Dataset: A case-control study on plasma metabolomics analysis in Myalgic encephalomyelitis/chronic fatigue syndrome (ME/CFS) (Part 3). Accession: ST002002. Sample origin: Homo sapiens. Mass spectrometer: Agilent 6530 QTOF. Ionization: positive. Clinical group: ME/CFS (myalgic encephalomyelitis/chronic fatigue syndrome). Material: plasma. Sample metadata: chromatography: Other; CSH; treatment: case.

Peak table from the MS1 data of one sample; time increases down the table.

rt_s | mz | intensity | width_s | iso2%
302 | 1490.112 | 1.1e4 | 4 | 55
302 | 1631.111 | 9.4e3 | 7 | -
302 | 755.593 | 6.9e3 | 5 | -
302 | 700.571 | 6.6e3 | 5 | -
302 | 802.593 | 5.0e3 | 4 | -
302 | 1551.119 | 4.5e3 | 6 | -
302 | 1463.146 | 3.5e3 | 3 | 55
302 | 1622.068 | 3.0e3 | 5 | -
302 | 508.861 | 2.8e3 | 7 | -
302 | 1513.152 | 2.6e3 | 6 | -
302 | 1621.089 | 2.6e3 | 3 | -
302 | 1213.811 | 2.4e3 | 3 | -
302 | 544.922 | 2.4e3 | 14 | -
302 | 812.587 | 6.9e3 | 6 | -
302 | 1579.138 | 3.6e3 | 8 | -
302 | 1171.322 | 3.5e3 | 4 | -
302 | 1552.612 | 3.5e3 | 6 | -
302 | 1512.117 | 2.3e3 | 2 | -
303 | 1548.126 | 4.9e3 | 5 | -
303 | 1563.617 | 4.1e3 | 8 | -
303 | 722.554 | 3.3e3 | 11 | -
303 | 1185.832 | 3.1e3 | 9 | -
303 | 1571.141 | 3.0e3 | 3 | -
303 | 876.659 | 2.6e3 | 9 | -
303 | 1530.113 | 2.4e3 | 8 | -
303 | 629.549 | 1.1e4 | 5 | 17
303 | 1640.997 | 8.8e3 | 7 | -
303 | 796.547 | 7.7e3 | 3 | -
303 | 1596.074 | 7.4e3 | 5 | -
303 | 750.551 | 4.2e3 | 8 | -
303 | 1599.084 | 3.7e3 | 5 | -
303 | 822.577 | 3.4e3 | 5 | -
303 | 1646.026 | 2.9e3 | 6 | -
303 | 1593.570 | 2.5e3 | 6 | -
304 | 770.061 | 7.2e3 | 5 | -
304 | 1188.808 | 6.1e3 | 4 | -
304 | 818.614 | 4.1e3 | 5 | -
304 | 494.565 | 3.7e3 | 7 | -
304 | 1597.564 | 2.8e3 | 4 | -
304 | 848.541 | 2.7e3 | 9 | -
304 | 1523.138 | 2.4e3 | 5 | -
304 | 1644.000 | 6.8e3 | 7 | -
304 | 889.579 | 5.4e3 | 4 | -
304 | 777.542 | 4.8e3 | 2 | -
304 | 1648.124 | 4.0e3 | 4 | 53
304 | 875.661 | 3.8e3 | 9 | -
304 | 153.137 | 2.6e3 | 8 | -
305 | 1568.592 | 5.2e3 | 4 | -
305 | 1280.438 | 4.7e3 | 6 | -
305 | 913.674 | 2.4e3 | 4 | -
305 | 889.685 | 2.3e3 | 5 | -
305 | 1597.074 | 7.5e3 | 6 | -
305 | 1188.305 | 4.5e3 | 5 | -
305 | 1527.117 | 3.9e3 | 6 | -
305 | 1497.140 | 2.3e3 | 4 | -
305 | 913.659 | 2.3e3 | 4 | -
306 | 1642.997 | 9.7e3 | 7 | -
306 | 178.120 | 4.3e3 | 11 | -
306 | 1529.617 | 3.3e3 | 4 | -
306 | 236.169 | 2.8e3 | 4 | -
306 | 739.573 | 6.6e3 | 6 | -
306 | 1645.005 | 4.9e3 | 6 | -
306 | 731.604 | 4.9e3 | 9 | -
306 | 1172.336 | 4.8e3 | 4 | -
306 | 1498.092 | 4.6e3 | 3 | -
306 | 750.573 | 3.4e3 | 2 | -
306 | 524.878 | 2.9e3 | 13 | -
307 | 370.368 | 5.9e3 | 3 | -
307 | 138.127 | 4.0e3 | 3 | -
307 | 1551.620 | 3.9e3 | 8 | -
307 | 1553.636 | 2.9e3 | 6 | -
307 | 1665.032 | 2.5e3 | 4 | -
307 | 1610.090 | 2.4e3 | 3 | -
307 | 1526.161 | 2.4e3 | 5 | -
307 | 151.099 | 2.3e3 | 12 | -
307 | 925.270 | 7.6e3 | 4 | -
307 | 1668.013 | 5.4e3 | 5 | 65
307 | 822.567 | 4.8e3 | 3 | -
307 | 794.060 | 4.7e3 | 5 | -
307 | 690.542 | 4.7e3 | 5 | -
307 | 206.091 | 3.8e3 | 14 | -
307 | 742.561 | 3.3e3 | 4 | -
307 | 1622.087 | 2.5e3 | 10 | -
307 | 898.476 | 2.5e3 | 7 | -
307 | 896.470 | 2.5e3 | 8 | -
307 | 1566.628 | 2.4e3 | 3 | -
308 | 926.267 | 7.6e3 | 4 | 27
308 | 924.268 | 7.5e3 | 4 | -
308 | 794.577 | 4.8e3 | 5 | -
308 | 1633.123 | 4.6e3 | 4 | -
308 | 1501.152 | 3.3e3 | 5 | -
308 | 1072.832 | 2.6e3 | 9 | -
308 | 673.543 | 6.2e3 | 4 | -
308 | 214.091 | 2.7e3 | 4 | -
309 | 1667.017 | 5.4e3 | 7 | -
309 | 300.286 | 4.7e3 | 5 | -
309 | 767.553 | 3.6e3 | 2 | -
309 | 586.440 | 3.0e3 | 4 | -
309 | 138.124 | 4.1e3 | 5 | -
309 | 694.501 | 3.5e3 | 4 | -
309 | 924.017 | 3.0e3 | 23 | -
309 | 323.194 | 2.5e3 | 4 | -
310 | 721.557 | 7.0e3 | 12 | -
310 | 240.227 | 5.4e3 | 5 | -
310 | 200.074 | 3.3e3 | 4 | -
310 | 165.113 | 3.3e3 | 10 | -
310 | 205.186 | 2.8e3 | 3 | -
310 | 674.550 | 2.7e3 | 4 | -
310 | 166.101 | 3.2e3 | 5 | -
310 | 518.885 | 3.1e3 | 11 | -
310 | 136.064 | 2.8e3 | 3 | -
310 | 870.691 | 2.7e3 | 4 | -
310 | 1289.394 | 2.5e3 | 10 | -
310 | 867.632 | 2.5e3 | 6 | -
310 | 800.620 | 2.3e3 | 4 | -
311 | 255.234 | 6.1e3 | 18 | -
311 | 178.120 | 4.1e3 | 3 | -
311 | 910.455 | 2.5e3 | 4 | -
312 | 866.623 | 3.8e3 | 10 | -
312 | 1616.154 | 8.3e3 | 6 | 109
312 | 844.636 | 4.7e3 | 10 | -
312 | 789.575 | 4.5e3 | 7 | -
312 | 634.500 | 3.3e3 | 6 | -
312 | 547.396 | 2.5e3 | 4 | -
312 | 1565.146 | 2.4e3 | 4 | -
313 | 1524.128 | 5.0e3 | 5 | 65
313 | 1632.130 | 8.8e3 | 4 | 59
313 | 822.588 | 8.7e3 | 6 | -
313 | 1574.144 | 7.8e3 | 3 | -
313 | 445.365 | 7.5e3 | 5 | -
313 | 692.557 | 7.1e3 | 7 | -
313 | 743.604 | 6.5e3 | 6 | -
313 | 1602.167 | 5.0e3 | 5 | 87
313 | 228.105 | 4.5e3 | 10 | -
313 | 1614.123 | 4.2e3 | 4 | -
313 | 922.481 | 3.7e3 | 12 | -
313 | 901.672 | 3.5e3 | 5 | -
313 | 1098.846 | 3.4e3 | 9 | -
313 | 1562.136 | 2.3e3 | 3 | -
314 | 135.083 | 7.3e3 | 36 | -
314 | 1693.022 | 6.8e3 | 5 | 101
314 | 749.548 | 6.6e3 | 4 | -
314 | 1656.126 | 4.0e3 | 5 | -
314 | 544.921 | 3.5e3 | 12 | -
314 | 166.099 | 3.3e3 | 10 | -
314 | 1504.128 | 3.2e3 | 11 | 62
314 | 153.134 | 3.1e3 | 9 | -
314 | 1500.119 | 2.4e3 | 7 | -
314 | 1513.148 | 2.4e3 | 4 | -
314 | 1696.030 | 5.6e3 | 7 | 35
314 | 890.539 | 4.5e3 | 19 | -
314 | 230.141 | 4.1e3 | 7 | -
314 | 1286.396 | 4.1e3 | 10 | -
314 | 1198.848 | 2.7e3 | 4 | -
314 | 151.093 | 2.3e3 | 3 | -
315 | 350.257 | 4.2e3 | 4 | -
315 | 214.088 | 3.3e3 | 4 | -
315 | 533.901 | 3.2e3 | 11 | -
315 | 1576.158 | 1.0e4 | 6 | -
315 | 761.575 | 4.8e3 | 3 | -
315 | 1288.392 | 4.7e3 | 11 | -
315 | 352.248 | 3.9e3 | 9 | -
315 | 629.552 | 2.9e3 | 3 | -
315 | 1502.141 | 2.3e3 | 5 | -
316 | 1556.154 | 1.1e4 | 4 | 59
316 | 275.276 | 4.3e3 | 12 | -
316 | 1287.394 | 3.3e3 | 11 | -
316 | 924.480 | 3.1e3 | 10 | -
316 | 923.481 | 2.8e3 | 11 | -
316 | 218.122 | 2.7e3 | 11 | -
316 | 804.592 | 2.6e3 | 7 | -
316 | 892.545 | 2.5e3 | 6 | -
316 | 610.576 | 4.7e3 | 6 | -
316 | 629.543 | 3.0e3 | 3 | -
317 | 909.452 | 5.0e3 | 11 | 59
317 | 228.103 | 3.6e3 | 3 | -
317 | 814.586 | 3.2e3 | 7 | -
317 | 352.253 | 2.6e3 | 3 | -
317 | 1527.136 | 2.6e3 | 6 | -
317 | 381.284 | 2.5e3 | 7 | -
318 | 300.145 | 6.6e3 | 14 | -
318 | 242.120 | 3.9e3 | 27 | -
318 | 493.407 | 3.8e3 | 20 | -
318 | 924.013 | 3.6e3 | 17 | -
318 | 258.097 | 3.6e3 | 4 | -
318 | 200.075 | 3.6e3 | 4 | -
318 | 869.650 | 2.6e3 | 4 | -
319 | 253.239 | 1.1e4 | 25 | -
319 | 323.196 | 2.8e3 | 13 | -
319 | 822.598 | 8.8e3 | 11 | -
319 | 267.255 | 3.7e3 | 17 | -
320 | 301.141 | 9.6e3 | 26 | -
320 | 383.330 | 2.5e3 | 3 | -
320 | 205.187 | 3.6e3 | 18 | -
320 | 791.571 | 3.5e3 | 6 | -
320 | 800.624 | 2.8e3 | 4 | -
320 | 848.550 | 2.7e3 | 9 | -
321 | 300.147 | 8.3e3 | 8 | -
321 | 188.055 | 8.3e3 | 25 | -
321 | 236.166 | 6.1e3 | 21 | -
